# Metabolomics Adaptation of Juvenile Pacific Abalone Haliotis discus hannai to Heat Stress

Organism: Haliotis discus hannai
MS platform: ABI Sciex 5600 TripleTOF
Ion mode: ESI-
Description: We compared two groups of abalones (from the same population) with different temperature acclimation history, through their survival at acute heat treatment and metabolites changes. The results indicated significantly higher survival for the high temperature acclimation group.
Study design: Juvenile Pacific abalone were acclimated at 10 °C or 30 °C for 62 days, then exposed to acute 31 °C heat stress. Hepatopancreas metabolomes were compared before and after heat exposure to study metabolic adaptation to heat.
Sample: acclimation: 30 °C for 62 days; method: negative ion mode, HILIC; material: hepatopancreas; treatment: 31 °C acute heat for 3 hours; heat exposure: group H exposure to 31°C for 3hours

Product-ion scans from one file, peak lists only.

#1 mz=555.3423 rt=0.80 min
strong (>30%): 129.054
medium (5-30%): 425.243 519.285

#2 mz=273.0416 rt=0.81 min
strong (>30%): 96.960
medium (5-30%): 59.013 101.023 129.055

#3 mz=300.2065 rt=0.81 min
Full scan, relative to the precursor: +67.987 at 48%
strong (>30%): 79.957 129.103 273.032
medium (5-30%): 41.997 44.017 45.996 59.019 73.045 80.964 81.958 82.962 84.043 87.062 96.964 106.978 108.048 115.095 119.973 121.992 122.978 124.008 124.979 127.077 131.070 138.060 146.084 153.979 155.092 176.094 183.155 192.067 193.055 210.017 211.026 224.180 256.054

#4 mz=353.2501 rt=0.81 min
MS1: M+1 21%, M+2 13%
strong (>30%): 199.138 277.171 295.187
medium (5-30%): 41.999 59.016 79.956 116.048 122.973 126.908 129.057 137.100 153.091 157.090 160.040 167.108 177.125 197.116 229.058 234.092 279.189 293.133 305.093 306.189 307.215 309.250 317.207 335.218
weak (<5%): 80.967 93.041 119.978 124.011 130.058 131.035 133.063 135.045 138.040

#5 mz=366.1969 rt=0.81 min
strong (>30%): 61.989 119.978 122.976 129.054 130.058 174.068 199.130 295.189 300.184
medium (5-30%): 79.964 118.991 122.026 123.997 141.001 164.030 176.074 194.037 218.080 222.035 224.098 230.110 234.082 250.151 250.970 251.175 252.084 252.207 256.135 280.193 286.009 286.114 335.210 339.140 348.075 348.282 353.177

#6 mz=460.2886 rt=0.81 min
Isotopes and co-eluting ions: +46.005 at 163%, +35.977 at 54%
strong (>30%): 129.054
medium (5-30%): 61.988 240.999

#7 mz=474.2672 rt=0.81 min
strong (>30%): 129.052
medium (5-30%): 119.976
weak (<5%): 61.991 98.023 101.058 124.004 194.046 202.018 238.156 281.250 314.173 322.169

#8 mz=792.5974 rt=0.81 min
strong (>30%): 697.511
medium (5-30%): 60.993 61.988 255.224 671.485 689.510 730.554 733.459 742.568
weak (<5%): 59.014 119.978 129.055 175.067 303.228 385.257 474.193 695.338 695.482

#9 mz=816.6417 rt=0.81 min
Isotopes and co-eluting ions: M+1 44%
strong (>30%): 59.015 715.504 742.556 757.524
medium (5-30%): 255.229 301.215 671.478 695.490 697.507 713.490 719.479 721.493 733.474
weak (<5%): 60.993 175.063 411.280 754.544 756.592

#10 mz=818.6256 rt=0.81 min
strong (>30%): 59.013 60.994 255.233 413.283 697.496 715.507 717.531 723.514 756.584 759.536
medium (5-30%): 61.988 175.061 283.205 301.224 472.346 698.513 699.498 721.489 744.572 757.527 816.596
weak (<5%): 83.021 129.054 303.238 459.274 495.446 653.501 742.579 758.533

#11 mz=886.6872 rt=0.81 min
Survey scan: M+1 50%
strong (>30%): 129.055
medium (5-30%): 827.563

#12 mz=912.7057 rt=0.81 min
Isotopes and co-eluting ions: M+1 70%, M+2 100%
strong (>30%): 129.055
medium (5-30%): 827.551 853.585
